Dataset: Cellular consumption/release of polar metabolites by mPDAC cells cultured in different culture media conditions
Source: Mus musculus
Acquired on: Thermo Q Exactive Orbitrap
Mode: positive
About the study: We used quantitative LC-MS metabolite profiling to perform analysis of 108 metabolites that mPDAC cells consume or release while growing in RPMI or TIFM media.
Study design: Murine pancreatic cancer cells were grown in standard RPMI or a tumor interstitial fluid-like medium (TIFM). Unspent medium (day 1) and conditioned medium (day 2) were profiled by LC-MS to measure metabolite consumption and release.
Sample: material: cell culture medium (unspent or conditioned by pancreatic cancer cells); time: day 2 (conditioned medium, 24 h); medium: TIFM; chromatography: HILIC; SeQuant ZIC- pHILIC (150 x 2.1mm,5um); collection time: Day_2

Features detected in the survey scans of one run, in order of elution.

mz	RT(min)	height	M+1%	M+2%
903.646	10.40	3.6e5	-	-
128.709	10.40	3.6e5	-	-
506.439	10.40	3.5e5	-	-
165.626	10.40	3.4e5	-	-
136.105	10.40	3.3e5	-	-
125.920	10.40	3.2e5	-	-
173.116	10.40	3.2e5	-	-
162.562	10.40	3.0e5	-	-
149.338	10.40	3.0e5	-	-
211.764	10.40	2.9e5	-	-
89.217	10.40	2.7e5	-	-
119.059	10.40	2.7e5	-	-
237.908	10.40	2.7e5	-	-
88.810	10.40	2.6e5	-	-
188.445	10.40	2.6e5	-	-
99.431	10.40	2.6e5	-	-
169.843	10.40	2.6e5	-	-
113.828	10.40	2.5e5	-	-
121.251	10.40	2.3e5	-	-
74.540	10.40	2.2e5	-	-
117.451	10.40	2.2e5	-	-
85.198	10.40	2.1e5	-	-
98.984	10.42	9.2e5	-	-
353.109	10.42	7.4e5	-	-
159.502	10.42	6.1e5	-	-
166.027	10.42	5.7e5	-	-
154.075	10.42	5.6e5	-	-
586.857	10.42	4.3e5	-	-
125.071	10.42	4.1e5	-	-
384.586	10.42	4.1e5	-	-
168.776	10.42	4.0e5	-	-
115.618	10.42	3.7e5	-	-
301.950	10.42	3.7e5	-	-
128.710	10.42	3.6e5	-	-
158.611	10.42	3.6e5	-	-
216.328	10.42	3.5e5	-	-
192.272	10.42	3.4e5	-	-
437.020	10.42	3.3e5	-	-
98.826	10.42	3.3e5	-	-
109.809	10.42	3.2e5	-	-
455.314	10.42	3.1e5	-	-
94.785	10.42	3.1e5	-	-
108.151	10.42	2.9e5	-	-
146.713	10.42	2.8e5	-	-
74.221	10.42	2.7e5	-	-
85.204	10.42	2.6e5	-	-
98.821	10.42	2.5e5	-	-
72.699	10.42	2.5e5	-	-
73.917	10.42	2.4e5	-	-
133.821	10.42	2.3e5	-	-
75.486	10.42	2.2e5	-	-
93.455	10.42	1.8e5	-	-
88.058	10.44	9.6e5	-	-
70.065	10.44	6.0e5	-	-
263.050	10.44	5.9e5	-	-
865.308	10.44	5.8e5	-	-
159.441	10.44	4.8e5	-	-
192.025	10.44	4.4e5	-	-
250.889	10.44	4.3e5	-	-
159.555	10.44	4.1e5	-	-
364.166	10.44	4.0e5	-	-
469.810	10.44	3.5e5	-	-
232.648	10.44	3.3e5	-	-
97.534	10.44	3.2e5	-	-
264.962	10.44	3.2e5	-	-
130.864	10.44	3.1e5	-	-
411.564	10.44	3.0e5	-	-
115.987	10.44	2.9e5	-	-
104.427	10.44	2.8e5	-	-
79.115	10.44	2.8e5	-	-
107.608	10.44	2.7e5	-	-
93.019	10.44	2.7e5	-	-
144.157	10.44	2.7e5	-	-
566.676	10.44	2.6e5	-	-
119.963	10.44	2.2e5	-	-
88.779	10.44	1.9e5	-	-
159.499	10.46	9.8e5	-	-
149.058	10.46	9.5e5	-	-
106.069	10.46	7.9e5	-	-
74.097	10.46	6.4e5	-	-
638.015	10.46	6.0e5	-	-
176.056	10.46	5.8e5	-	-
424.039	10.46	5.2e5	-	-
132.072	10.46	4.6e5	-	-
159.559	10.46	3.6e5	-	-
753.792	10.46	3.2e5	-	-
312.402	10.46	3.0e5	-	-
81.207	10.46	2.3e5	-	-
349.129	10.48	6.3e5	-	-
131.034	10.48	6.0e5	-	-
204.087	10.48	4.9e5	-	-
662.514	10.48	4.2e5	-	-
235.022	10.48	4.2e5	-	-
189.087	10.48	3.4e5	-	-
359.149	10.50	8.9e5	-	-
148.069	10.50	8.8e5	-	-
113.071	10.50	8.7e5	-	-
351.199	10.50	8.2e5	-	-
153.086	10.50	4.4e5	-	-
387.192	10.50	3.9e5	-	-
133.098	10.52	4.4e5	-	-
130.098	10.52	2.2e5	-	-
132.102	10.52	2.1e5	-	-
158.155	10.52	2.0e5	-	-
204.105	10.54	6.5e5	-	-
183.121	10.54	5.8e5	-	-
296.157	10.54	4.3e5	-	-
242.136	10.54	3.1e5	-	-
132.054	10.54	1.8e5	-	-
164.094	10.56	4.7e5	-	-
116.071	10.56	4.2e5	-	-
128.071	10.56	2.6e5	-	-
277.200	10.56	2.4e5	-	-
90.092	10.56	2.4e5	-	-
148.004	10.56	2.2e5	-	-
257.163	10.56	1.5e5	-	-
290.137	10.58	2.6e5	-	-
438.071	10.58	2.5e5	-	-
74.060	10.58	1.2e5	-	-
150.086	10.60	4.6e5	-	-
178.123	10.60	1.7e5	-	-
177.062	10.62	4.3e5	-	-
179.085	10.62	4.0e5	-	-
162.613	10.62	3.6e5	-	-
152.048	10.62	3.6e5	-	-
127.087	10.62	2.1e5	-	-
185.093	10.62	1.7e5	-	-
157.061	10.62	1.4e5	-	-
82.647	10.62	1.2e5	-	-
137.055	10.64	8.7e5	-	-
182.023	10.64	6.5e5	-	-
199.044	10.64	5.3e5	-	-
296.212	10.64	3.8e5	-	-
130.107	10.64	3.0e5	-	-
148.097	10.64	2.1e5	-	-
281.138	10.66	9.0e5	-	-
178.009	10.66	5.2e5	-	-
91.050	10.66	5.2e5	-	-
88.040	10.66	4.1e5	-	-
283.123	10.66	2.5e5	-	-
391.285	10.66	2.3e5	-	-
76.031	10.66	2.2e5	-	-
195.122	10.66	1.4e5	-	-
120.048	10.68	4.2e5	-	-
302.064	10.68	4.0e5	-	-
116.035	10.68	3.5e5	-	-
140.063	10.68	3.0e5	-	-
169.134	10.68	2.3e5	-	-
313.176	10.68	1.5e5	-	-
423.998	10.70	5.2e5	-	-
175.072	10.70	2.8e5	-	-
300.188	10.72	4.9e5	-	-
283.153	10.72	2.6e5	-	-
325.171	10.72	2.4e5	-	-
284.054	10.72	2.3e5	-	-
85.208	10.72	1.5e5	-	-
85.205	10.72	1.3e5	-	-
104.135	10.74	7.9e5	-	-
176.483	10.74	2.1e5	-	-
104.094	10.76	1.0e6	-	-
104.062	10.76	4.3e5	-	-
192.033	10.76	3.4e5	-	-
753.775	10.76	3.2e5	-	-
360.173	10.76	2.1e5	-	-
79.115	10.76	1.7e5	-	-
75.805	10.76	1.1e5	-	-
112.157	10.78	4.7e5	-	-
865.311	10.80	3.2e5	-	-
445.062	10.80	2.5e5	-	-
437.022	10.80	2.0e5	-	-
89.217	10.80	1.8e5	-	-
86.032	10.80	1.8e5	-	-
158.611	10.80	1.7e5	-	-
255.147	10.82	8.1e5	-	-
234.026	10.82	7.9e5	-	-
321.151	10.82	5.2e5	-	-
159.502	10.82	4.4e5	-	-
148.114	10.82	4.0e5	-	-
213.090	10.82	2.7e5	-	-
159.440	10.82	2.7e5	-	-
201.665	10.82	1.9e5	-	-
753.832	10.82	1.8e5	-	-
212.106	10.84	9.3e5	-	-
159.499	10.84	6.9e5	-	-
285.169	10.84	5.4e5	-	-
205.904	10.84	2.4e5	-	-
411.561	10.84	2.4e5	-	-
152.945	10.84	2.1e5	-	-
395.815	10.84	2.1e5	-	-
312.400	10.84	1.8e5	-	-
506.433	10.84	1.7e5	-	-
320.608	10.84	1.5e5	-	-
81.207	10.84	1.5e5	-	-
90.458	10.84	1.3e5	-	-
74.229	10.84	1.3e5	-	-
78.099	10.84	1.2e5	-	-
109.124	10.86	6.8e5	-	-
115.070	10.86	4.0e5	-	-
286.153	10.86	3.9e5	-	-
79.029	10.86	3.3e5	-	-
